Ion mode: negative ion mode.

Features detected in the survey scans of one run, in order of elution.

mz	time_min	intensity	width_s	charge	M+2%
945.608	16.00	1.4e1	4	-	-
681.448	16.01	4.3e1	6	-	-
169.879	16.01	1.6e1	4	-	-
451.323	16.02	4.9e1	4	-	-
223.838	16.02	9.1e0	3	-	-
485.285	16.02	4.5e1	7	-	-
396.283	16.02	2.1e1	4	-	-
691.524	16.02	1.4e1	6	-	-
293.177	16.04	3.1e1	6	-	-
915.663	16.04	2.5e1	7	-	-
141.927	16.04	1.4e1	5	-	-
733.494	16.05	1.1e1	5	-	-
145.926	16.05	1.1e1	10	-	-
169.874	16.05	1.0e1	5	-	-
201.860	16.06	4.3e1	5	-	-
174.864	16.06	1.8e1	6	-	-
806.610	16.07	3.0e1	12	-	-
1148.882	16.07	1.1e1	4	-	-
521.328	16.08	4.5e1	5	-	-
684.484	16.08	4.1e1	3	-	-
201.855	16.09	4.1e1	8	-	-
274.787	16.09	2.2e1	8	-	-
136.893	16.09	2.2e1	15	-	-
185.862	16.09	1.4e1	3	-	-
709.478	16.11	4.2e1	12	-	-
481.328	16.11	2.6e1	4	-	-
453.332	16.11	2.6e1	4	-	-
901.669	16.11	2.3e1	5	-	-
1119.858	16.12	5.3e1	11	-	-
979.781	16.12	4.7e1	9	1	-
1105.849	16.12	3.6e1	7	1	-
466.324	16.12	2.2e1	4	-	-
102.933	16.13	2.0e1	4	-	-
1007.745	16.13	9.1e0	5	-	-
378.728	16.13	9.1e0	4	-	-
451.328	16.13	5.4e1	8	-	-
685.488	16.13	3.8e1	5	-	-
925.212	16.13	3.8e1	16	-	-
118.930	16.13	2.6e1	17	-	-
641.419	16.13	2.4e1	7	-	-
871.650	16.13	1.9e1	3	-	-
283.784	16.14	2.1e1	10	-	-
1089.835	16.14	1.3e1	4	-	-
967.805	16.15	3.2e1	5	-	-
293.181	16.16	3.0e1	9	-	-
126.931	16.16	1.3e1	6	-	-
169.878	16.16	1.2e1	7	-	-
1002.297	16.17	1.3e1	6	-	-
968.786	16.17	9.6e0	4	-	-
951.779	16.18	3.1e1	5	-	-
198.874	16.18	2.1e1	4	-	-
184.865	16.19	4.2e1	32	-	-
537.336	16.19	1.2e1	2	-	-
515.325	16.19	8.8e0	2	-	-
132.929	16.19	8.3e0	4	-	-
395.262	16.19	3.7e1	5	-	-
899.633	16.19	1.8e1	5	-	-
182.988	16.20	1.2e1	9	-	-
926.204	16.21	2.7e1	5	-	-
819.565	16.21	9.7e0	4	-	-
805.609	16.22	4.6e1	3	-	-
198.867	16.22	2.2e1	10	-	-
483.346	16.22	1.8e1	6	-	-
832.619	16.22	9.1e0	4	-	-
681.446	16.23	3.8e1	3	-	-
669.496	16.23	2.7e1	4	-	-
929.668	16.23	1.1e1	4	-	-
482.328	16.24	5.4e1	5	-	-
102.937	16.24	2.3e1	6	-	-
1121.875	16.24	3.0e1	5	-	-
713.177	16.25	3.9e1	4	-	-
926.226	16.25	3.0e1	12	-	-
915.673	16.25	2.5e1	3	-	-
216.852	16.26	3.0e1	3	-	-
805.616	16.27	5.3e1	6	-	-
160.919	16.27	1.5e1	3	-	-
410.285	16.27	9.2e0	4	-	-
197.857	16.28	1.7e1	5	-	-
637.151	16.28	1.4e1	4	-	-
1134.861	16.29	4.9e1	5	-	-
437.337	16.29	2.0e1	4	-	-
617.367	16.29	1.9e1	5	-	-
927.236	16.29	1.3e1	3	-	-
865.557	16.29	8.1e0	5	-	-
1102.846	16.30	1.5e1	4	-	-
917.668	16.30	1.2e1	3	-	-
715.189	16.30	1.0e1	4	-	-
1151.872	16.30	8.1e0	7	-	-
1121.855	16.30	2.9e1	5	-	-
1034.777	16.30	1.5e1	5	-	-
691.563	16.30	1.5e1	4	-	-
102.934	16.31	2.4e1	8	-	-
901.672	16.32	4.9e1	8	-	-
453.336	16.32	4.4e1	5	-	-
637.140	16.32	9.7e0	3	-	-
452.331	16.33	2.6e1	5	-	-
1135.871	16.33	2.5e1	11	-	-
263.163	16.33	1.7e1	6	-	-
681.449	16.34	3.9e1	4	-	-
482.332	16.34	2.3e1	4	-	-
699.516	16.34	1.9e1	3	-	-
283.789	16.34	1.4e1	5	-	-
486.296	16.34	1.3e1	4	-	-
114.939	16.35	3.1e1	5	-	-
216.857	16.35	2.9e1	7	-	-
816.500	16.35	1.9e1	3	-	-
169.875	16.35	1.2e1	3	-	-
198.866	16.35	1.9e1	8	-	-
1101.831	16.35	1.7e1	8	-	-
1701.169	16.35	1.5e1	4	-	-
123.905	16.35	1.2e1	6	-	-
831.633	16.36	1.6e1	7	-	-
202.858	16.36	1.4e1	8	-	-
953.767	16.36	1.3e1	4	-	-
467.335	16.37	2.3e1	5	-	-
141.924	16.37	1.1e1	4	-	-
125.900	16.37	1.0e1	7	-	-
768.438	16.37	9.2e0	3	-	-
201.860	16.38	4.3e1	15	-	-
706.480	16.38	3.1e1	5	-	-
218.825	16.38	1.9e1	5	-	-
887.667	16.38	1.8e1	4	-	-
185.865	16.38	1.0e1	5	-	-
951.768	16.39	3.1e1	14	-	-
669.509	16.39	3.0e1	4	-	-
1089.802	16.39	1.8e1	13	-	-
789.226	16.39	1.2e1	6	-	-
1118.824	16.39	1.2e1	5	-	-
846.613	16.40	2.2e1	4	-	-
968.781	16.40	1.4e1	5	-	-
118.935	16.40	1.2e1	3	-	-
1177.873	16.40	1.0e1	6	-	-
707.466	16.41	5.1e1	8	-	-
698.491	16.41	1.9e1	7	-	-
509.353	16.41	1.4e1	4	-	-
759.605	16.41	1.9e1	4	-	-
778.418	16.41	1.5e1	4	-	-
543.433	16.41	1.2e1	7	-	-
481.332	16.42	5.0e1	4	-	-
1092.808	16.42	1.6e1	4	-	-
1090.818	16.42	1.2e1	4	-	-
952.774	16.43	2.6e1	8	-	-
136.894	16.43	1.8e1	10	-	-
1047.758	16.43	1.6e1	4	-	-
1121.854	16.44	4.2e1	7	-	-
686.507	16.44	3.9e1	8	-	-
218.829	16.44	1.7e1	5	-	-
222.844	16.44	1.6e1	5	-	-
774.441	16.44	1.0e1	4	-	-
805.608	16.45	5.4e1	12	-	-
496.308	16.45	4.3e1	3	-	-
783.416	16.45	3.2e1	6	-	-
1034.831	16.47	9.6e0	3	-	-
807.607	16.48	2.6e1	12	-	-
982.762	16.48	1.2e1	3	-	-
785.430	16.48	7.1e0	3	-	-
125.930	16.49	4.3e1	17	-	-
925.222	16.49	3.1e1	6	1	-
759.616	16.49	2.8e1	7	1	-
1101.835	16.49	2.3e1	4	-	-
1161.842	16.49	1.6e1	4	-	-
1144.841	16.49	1.3e1	5	-	-
887.675	16.50	2.9e1	7	-	-
851.421	16.50	1.6e1	4	-	-
1065.725	16.50	1.1e1	5	-	-
1168.794	16.50	9.1e0	4	-	-
980.779	16.51	5.1e1	6	-	-
201.861	16.51	2.7e1	10	-	-
395.257	16.51	2.4e1	8	-	-
1136.862	16.51	2.3e1	7	-	-
707.464	16.52	3.5e1	9	-	-
903.704	16.52	2.8e1	4	-	-
669.502	16.52	3.6e1	5	-	-
915.664	16.52	3.0e1	4	-	-
184.868	16.52	2.5e1	4	-	-
655.504	16.52	2.5e1	3	-	-
642.441	16.52	1.8e1	5	-	-
714.194	16.52	1.4e1	6	-	-
909.715	16.52	9.3e0	4	-	-
134.893	16.53	5.0e1	7	-	-
741.372	16.53	2.5e1	5	-	-
713.161	16.53	2.3e1	3	-	-
216.852	16.53	2.1e1	4	-	-
1034.783	16.53	1.8e1	3	-	-
1012.822	16.53	1.6e1	3	-	-
184.864	16.54	2.4e1	8	-	-
831.624	16.55	3.4e1	6	-	-
877.635	16.55	1.5e1	6	-	-
1043.737	16.55	1.3e1	4	-	-
760.603	16.55	1.1e1	4	-	-
1240.891	16.55	8.5e0	3	-	-
1121.873	16.56	4.9e1	4	-	-
806.611	16.56	3.7e1	3	-	-
523.334	16.56	3.6e1	4	-	-
521.338	16.56	1.0e1	4	-	-
1019.786	16.57	1.5e1	2	-	-
202.865	16.57	1.5e1	3	-	-
198.866	16.57	1.5e1	5	-	-
145.927	16.57	1.2e1	5	-	-
740.348	16.58	3.8e1	6	-	-
871.651	16.58	2.2e1	5	-	-
1175.803	16.58	1.3e1	3	-	-
999.807	16.59	1.1e1	5	-	-
740.340	16.60	4.1e1	4	-	-
713.510	16.60	2.9e1	3	-	-
222.845	16.60	1.3e1	5	-	-
597.246	16.60	1.1e1	4	-	-
759.602	16.61	2.5e1	10	-	-
293.176	16.61	2.3e1	4	-	-
916.653	16.61	2.1e1	4	-	-
1108.832	16.61	2.0e1	4	-	-
216.856	16.61	1.3e1	4	-	-
1089.801	16.62	3.7e1	4	-	-
1253.887	16.62	2.0e1	4	-	-
486.291	16.62	1.3e1	3	-	-
588.431	16.62	9.9e0	3	-	-
712.489	16.63	4.7e1	9	-	-
697.485	16.63	4.1e1	3	-	-
437.329	16.63	2.4e1	4	-	-
325.182	16.63	1.7e1	6	-	-
1009.791	16.63	1.4e1	2	-	-
496.321	16.63	1.3e1	4	-	-
871.665	16.64	2.1e1	6	-	-
1310.943	16.64	1.3e1	6	-	-
981.778	16.65	4.1e1	3	-	-
917.681	16.65	2.0e1	4	-	-
1011.806	16.65	1.8e1	5	-	-
485.276	16.66	4.0e1	8	-	-
395.251	16.66	1.9e1	4	-	-
985.803	16.66	1.8e1	6	-	-
1064.779	16.66	1.5e1	4	-	-
1102.816	16.68	2.8e1	6	-	-
641.400	16.68	2.1e1	4	-	-
874.684	16.68	1.3e1	4	-	-
806.626	16.68	4.5e1	6	-	-
466.334	16.68	3.1e1	7	-	-
831.632	16.68	3.0e1	11	-	-
859.569	16.68	2.3e1	5	-	-
978.788	16.68	1.3e1	4	-	-
1107.871	16.69	5.0e1	8	-	-
614.452	16.69	2.4e1	5	-	-
409.276	16.69	1.7e1	4	-	-
995.764	16.69	1.6e1	5	-	-
182.985	16.69	1.5e1	4	-	-
1221.873	16.69	1.2e1	6	-	-
925.229	16.70	4.0e1	8	-	-
699.512	16.70	2.3e1	5	-	-
1048.766	16.70	2.2e1	3	-	-
1226.910	16.70	1.9e1	6	-	-
714.186	16.70	1.7e1	11	-	-
1131.835	16.71	2.1e1	4	-	-
760.593	16.71	2.0e1	5	-	-
890.694	16.71	1.8e1	4	-	-
1198.962	16.71	1.1e1	5	-	-
1162.874	16.72	2.5e1	6	-	-
125.932	16.72	2.3e1	9	-	-
1211.891	16.72	2.2e1	8	-	-
994.762	16.72	1.9e1	3	-	-
481.337	16.73	2.5e1	4	-	-
1092.794	16.73	2.2e1	5	-	-
993.806	16.73	2.1e1	4	-	-
1127.862	16.73	1.9e1	7	-	-
184.863	16.73	1.7e1	4	-	-
806.605	16.74	4.6e1	5	-	-
102.935	16.74	2.2e1	10	-	-
1142.840	16.74	2.1e1	8	-	-
1128.817	16.74	1.7e1	9	-	-
1147.852	16.74	4.1e1	4	-	-
1108.853	16.74	3.2e1	4	-	-
759.619	16.74	2.6e1	11	-	-
1284.938	16.74	9.1e0	4	-	-
1209.894	16.75	3.5e1	8	-	-
199.856	16.75	3.2e1	17	-	-
114.937	16.75	2.6e1	13	-	-
1050.791	16.75	2.1e1	6	-	-
1253.893	16.75	1.9e1	2	-	-
1031.791	16.75	1.0e1	4	-	-
885.664	16.76	2.3e1	3	-	-
1702.189	16.76	1.8e1	7	-	-
1187.847	16.76	1.5e1	4	-	-
1352.968	16.77	2.1e1	4	-	-
1284.938	16.77	9.1e0	4	-	-
1196.858	16.78	2.2e1	8	-	-
1177.846	16.78	1.9e1	3	-	-
293.184	16.79	4.1e1	3	-	-
1295.922	16.79	2.3e1	7	-	-
699.487	16.79	2.2e1	3	-	-
998.793	16.79	1.6e1	3	-	-
424.328	16.79	1.6e1	4	-	-
713.486	16.79	2.9e1	5	-	-
806.618	16.80	5.2e1	7	1	-
1239.896	16.80	3.2e1	17	-	-
1063.776	16.80	2.9e1	4	-	-
1152.801	16.80	1.7e1	6	-	-
1125.772	16.80	1.5e1	3	-	-
1238.893	16.80	1.3e1	3	-	-
1351.973	16.81	2.5e1	6	-	-
125.929	16.81	2.0e1	5	-	-
1269.912	16.81	1.7e1	10	-	-
952.784	16.82	5.2e1	13	-	-
923.644	16.82	2.7e1	4	-	-
985.798	16.82	2.0e1	4	-	-
123.906	16.82	1.5e1	6	-	-
1049.789	16.83	2.9e1	6	-	-
1198.941	16.83	2.0e1	7	-	-
705.461	16.83	1.6e1	4	-	-
1022.777	16.83	1.4e1	5	-	-
1071.817	16.83	1.3e1	5	-	-
1131.819	16.84	3.9e1	5	-	-
1108.848	16.84	3.5e1	10	-	-
1267.941	16.84	3.4e1	5	-	-
1130.866	16.84	2.7e1	6	-	-
563.442	16.84	2.6e1	4	-	-
1159.872	16.84	1.9e1	5	-	-
1136.854	16.85	4.3e1	10	-	-
1122.884	16.85	3.9e1	4	-	-
672.488	16.85	3.2e1	5	-	-
656.511	16.85	2.2e1	6	-	-
669.504	16.85	5.5e1	13	-	-
925.230	16.85	3.1e1	5	-	-
982.785	16.85	2.7e1	4	-	-
910.705	16.85	2.6e1	6	-	-
1700.222	16.85	2.5e1	5	-	-
909.716	16.85	2.3e1	5	-	-
468.344	16.85	2.1e1	6	-	-
1269.927	16.85	2.1e1	6	-	-
693.536	16.85	2.0e1	4	-	-
101.934	16.86	5.7e1	20	-	-
759.608	16.86	4.2e1	9	-	-
926.227	16.86	3.1e1	12	-	-
1211.901	16.86	3.0e1	5	-	-
1352.982	16.86	2.7e1	6	-	-
1296.925	16.86	2.7e1	9	1	-
627.430	16.86	2.4e1	7	-	-
182.990	16.86	1.9e1	8	-	-
889.680	16.87	5.5e1	7	-	-
952.766	16.87	5.1e1	5	1	-
1033.781	16.87	5.1e1	10	1	-
685.498	16.87	4.5e1	14	-	-
1047.773	16.87	3.7e1	3	-	-
993.796	16.87	2.6e1	3	-	-
1050.775	16.87	1.9e1	8	-	-
1089.826	16.88	5.7e1	17	-	-
1091.815	16.88	3.9e1	3	1	-
1149.871	16.88	3.8e1	5	-	-
874.678	16.88	3.8e1	5	-	-
1701.208	16.88	3.6e1	4	-	-
1177.867	16.88	3.1e1	6	-	-
801.582	16.88	3.1e1	4	-	-
1155.836	16.88	2.8e1	4	-	-
997.793	16.88	2.7e1	4	-	-
1064.772	16.88	2.6e1	8	-	-
1179.839	16.88	2.0e1	7	-	-
681.526	16.88	1.7e1	3	-	-
1310.969	16.88	1.6e1	5	-	-
1340.964	16.88	1.2e1	7	-	-
1145.868	16.89	3.7e1	4	-	-
789.540	16.89	3.4e1	4	-	-
117.929	16.90	4.7e1	5	-	-
1048.783	16.90	2.8e1	16	-	-
1144.869	16.90	2.5e1	4	-	-
714.189	16.90	2.0e1	8	-	-
585.393	16.90	4.3e1	5	-	-
1281.943	16.90	3.8e1	7	-	-
919.697	16.90	3.3e1	7	-	-
641.435	16.90	3.1e1	5	-	-
178.844	16.90	1.0e1	5	-	-
1153.846	16.91	2.7e1	6	-	-
1161.867	16.92	3.8e1	7	-	-
807.620	16.92	3.4e1	5	-	-
1220.835	16.92	1.7e1	4	-	-
1210.873	16.93	3.8e1	5	-	-
1065.746	16.93	3.7e1	4	-	-
909.702	16.93	3.4e1	3	-	-
1337.998	16.93	3.4e1	8	-	-
453.334	16.93	3.3e1	5	-	-
199.852	16.93	2.8e1	3	-	-
873.676	16.94	5.5e1	4	-	-
467.349	16.94	3.5e1	5	-	-
1036.791	16.94	1.4e1	7	-	-
1296.937	16.95	2.2e1	5	-	-
986.773	16.95	2.1e1	4	-	-
1073.807	16.95	1.7e1	4	-	-
809.621	16.95	1.4e1	4	-	-
1145.856	16.96	3.7e1	3	-	-
982.765	16.96	2.7e1	3	-	-
1111.821	16.96	2.2e1	7	-	-
1058.787	16.96	1.4e1	4	-	-
916.686	16.96	5.0e1	6	-	-
917.669	16.96	3.4e1	10	-	-
1177.841	16.96	2.2e1	4	-	-
1157.819	16.96	1.9e1	5	-	-
941.735	16.96	1.5e1	3	-	-
789.216	16.96	1.3e1	6	-	-
1338.992	16.97	3.2e1	9	-	-
831.591	16.97	2.7e1	3	-	-
1311.963	16.97	1.8e1	2	-	-
991.725	16.97	1.7e1	6	-	-
1097.832	16.97	1.1e1	5	-	-
874.683	16.98	4.1e1	5	-	-
